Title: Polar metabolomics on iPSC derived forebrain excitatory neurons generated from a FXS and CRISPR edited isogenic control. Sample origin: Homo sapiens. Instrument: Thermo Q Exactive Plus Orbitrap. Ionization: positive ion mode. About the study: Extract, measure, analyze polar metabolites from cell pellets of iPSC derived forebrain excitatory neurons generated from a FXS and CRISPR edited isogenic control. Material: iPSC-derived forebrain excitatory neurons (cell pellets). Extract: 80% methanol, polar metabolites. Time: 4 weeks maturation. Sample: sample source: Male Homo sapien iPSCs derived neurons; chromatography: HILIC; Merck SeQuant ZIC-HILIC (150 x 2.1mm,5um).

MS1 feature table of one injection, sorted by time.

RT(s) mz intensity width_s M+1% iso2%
584 148.087 3.7e4 33 - -
584 228.123 3.6e4 59 - -
584 400.976 3.4e4 19 - -
584 257.149 3.4e4 62 - -
584 97.029 3.3e4 10 - -
584 192.102 2.3e4 19 - -
584 203.107 2.2e4 27 - -
585 106.050 2.0e5 35 - -
585 134.045 9.3e4 25 - -
585 121.076 8.9e4 13 - -
585 147.092 6.9e4 10 - -
585 135.092 4.8e4 35 - -
585 152.071 4.5e4 157 - -
585 470.143 3.8e4 10 - -
585 473.904 3.7e4 22 - -
585 280.162 3.5e4 33 - -
585 184.052 3.4e4 26 - -
585 105.070 2.5e4 33 - -
585 164.082 2.0e4 12 - -
586 459.902 4.0e5 16 9 -
586 96.045 1.9e5 27 - -
586 140.071 1.0e5 14 - -
586 149.071 3.7e4 30 - -
586 190.071 3.6e4 27 - -
586 154.097 3.3e4 49 - -
586 105.074 3.2e4 20 - -
586 192.032 3.1e4 27 - -
586 183.113 3.0e4 16 - -
586 118.092 2.6e4 10 - -
586 175.131 2.4e4 14 - -
588 98.985 3.9e5 16 - -
588 481.884 1.7e5 20 - -
588 335.073 9.9e4 13 - -
588 126.055 7.9e4 45 - -
588 174.076 5.2e4 33 - -
588 599.835 5.1e4 12 - -
588 196.961 4.1e4 16 - -
588 167.081 3.9e4 70 - -
588 259.957 3.9e4 16 - -
588 439.903 3.6e4 9 - -
588 156.102 3.2e4 29 - -
588 180.138 2.9e4 10 - -
588 221.017 2.7e4 6 - -
588 621.817 2.7e4 10 - -
588 293.907 2.3e4 14 - -
589 140.011 1.2e5 12 - -
589 417.860 3.9e4 16 - -
589 176.055 3.2e4 9 - -
589 81.034 3.1e4 17 - -
589 177.958 2.9e4 23 - -
589 253.023 2.3e4 17 - -
591 223.075 2.7e5 14 11 -
591 309.973 4.0e4 42 - -
591 124.112 3.2e4 25 - -
591 283.019 2.3e4 12 - -
592 336.894 2.7e5 27 - -
592 556.793 5.1e4 16 - -
592 519.869 4.5e4 16 - -
592 112.040 3.9e4 32 - -
592 304.079 3.8e4 19 - -
592 95.086 2.7e4 39 - -
592 395.876 2.6e4 9 - -
592 104.142 2.5e4 10 - -
592 159.100 2.1e4 16 - -
594 264.071 1.6e5 12 - -
594 114.055 1.5e5 32 - -
594 298.059 1.3e5 16 - -
594 319.072 8.6e4 12 - -
594 246.061 7.6e4 13 - -
594 209.128 4.0e4 134 - -
594 122.060 4.0e4 58 - -
594 149.107 2.3e4 12 - -
594 153.066 2.3e4 14 - -
594 115.070 2.3e4 7 - -
594 170.081 2.2e4 19 - -
594 119.092 2.0e4 9 - -
595 438.842 3.3e5 25 - -
595 236.957 5.1e4 20 - -
595 433.886 5.1e4 19 - -
595 503.866 4.5e4 20 - -
595 658.741 3.4e4 14 - -
595 113.060 2.8e4 13 - -
595 350.895 2.6e4 16 - -
595 173.165 2.5e4 35 - -
595 182.081 2.4e4 23 - -
595 181.097 2.3e4 10 - -
596 123.055 4.6e5 10 - -
596 476.827 4.3e4 25 - -
596 184.133 2.1e4 14 - -
598 252.071 4.9e5 14 10 -
598 216.050 1.1e5 14 - -
598 116.062 3.7e4 43 - -
599 234.061 2.2e5 13 - -
599 447.067 1.9e5 12 - -
599 324.059 1.8e5 12 - -
599 460.824 1.2e5 29 - -
599 309.093 7.7e4 14 - -
599 578.775 5.3e4 22 - -
599 212.212 3.8e4 43 - -
599 256.927 3.7e4 26 - -
599 461.918 3.4e4 20 - -
599 232.169 3.4e4 14 - -
599 236.128 2.3e4 14 - -
601 414.884 1.4e5 68 - -
601 140.071 1.2e5 46 - -
601 358.876 9.7e4 36 - -
601 396.860 4.3e4 25 - -
601 150.091 3.8e4 42 - -
601 106.114 3.5e4 49 - -
601 482.806 3.1e4 19 - -
601 180.066 3.1e4 16 - -
601 382.865 2.6e4 14 - -
601 243.074 2.5e4 9 - -
602 498.809 3.9e4 20 - -
602 208.170 3.3e4 73 - -
602 205.082 3.1e4 10 - -
602 297.242 1.9e4 20 - -
604 221.017 2.6e4 7 - -
604 286.237 2.1e4 12 - -
605 430.861 1.0e5 41 - -
605 150.128 3.3e4 27 - -
605 89.060 3.2e4 49 - -
605 167.090 3.1e4 14 - -
605 293.945 2.5e4 16 - -
605 212.164 2.4e4 22 - -
605 416.882 2.0e4 9 - -
607 198.027 3.7e5 10 - -
607 627.949 4.8e4 19 - -
607 166.098 2.6e4 29 - -
607 363.103 2.5e4 7 - -
607 107.071 2.3e4 7 - -
607 203.184 2.2e4 14 - -
608 105.104 1.2e5 42 - -
608 584.088 9.3e4 13 - -
608 529.970 7.0e4 20 - -
608 124.041 5.7e4 30 - -
608 97.029 4.8e4 9 - -
608 725.926 4.2e4 17 - -
608 220.009 4.1e4 10 - -
608 118.123 2.4e4 30 - -
608 197.129 2.0e4 10 - -
610 529.986 9.7e4 29 - -
610 118.061 7.7e4 13 - -
610 136.076 5.2e4 97 - -
610 589.044 5.0e4 12 - -
610 146.118 2.9e4 17 - -
610 171.138 2.2e4 12 - -
611 405.009 3.7e5 13 10 -
611 104.111 1.9e5 13 - -
611 422.036 1.1e5 13 - -
611 104.118 6.5e4 19 - -
611 104.097 6.5e4 13 - -
611 207.107 4.8e4 36 - -
611 382.865 3.1e4 16 - -
611 182.081 3.0e4 10 - -
611 186.016 2.8e4 10 - -
611 127.123 2.7e4 7 - -
612 398.068 4.8e5 12 15 12
612 139.018 3.0e5 16 - -
612 205.155 1.6e5 16 - -
612 175.090 3.7e4 195 - -
612 456.840 3.4e4 30 - -
612 567.969 2.8e4 13 - -
614 237.054 1.6e5 10 - -
614 104.112 1.3e5 32 - -
614 118.082 8.0e4 44 - -
614 291.064 5.2e4 10 - -
614 104.073 4.3e4 49 - -
614 570.999 4.3e4 20 - -
614 191.066 4.1e4 16 - -
614 212.109 3.5e4 15 - -
615 388.078 2.8e5 13 14 -
615 617.948 2.1e5 15 - -
615 618.198 1.5e5 16 - -
615 706.225 1.3e5 7 - -
615 706.368 9.8e4 16 - -
615 706.511 8.0e4 7 - -
615 165.102 6.9e4 64 - -
615 219.043 5.9e4 9 - -
615 137.059 5.7e4 55 - -
615 706.654 4.7e4 20 - -
615 410.060 4.0e4 6 - -
615 183.078 3.4e4 39 - -
617 706.081 1.8e5 13 - -
617 618.072 1.7e5 13 - -
617 705.938 9.7e4 19 - -
617 291.130 8.9e4 12 - -
617 618.323 6.9e4 15 - -
617 134.081 4.4e4 64 - -
617 181.097 2.4e4 16 - -
618 348.070 4.3e4 17 - -
620 89.079 1.5e5 200 - -
620 705.795 8.7e4 12 - -
620 618.449 5.2e4 7 - -
620 332.884 4.4e4 74 - -
620 183.975 3.3e4 17 - -
620 226.107 2.5e4 12 - -
620 128.107 2.5e4 50 - -
620 123.081 2.4e4 32 - -
620 71.069 2.2e4 16 - -
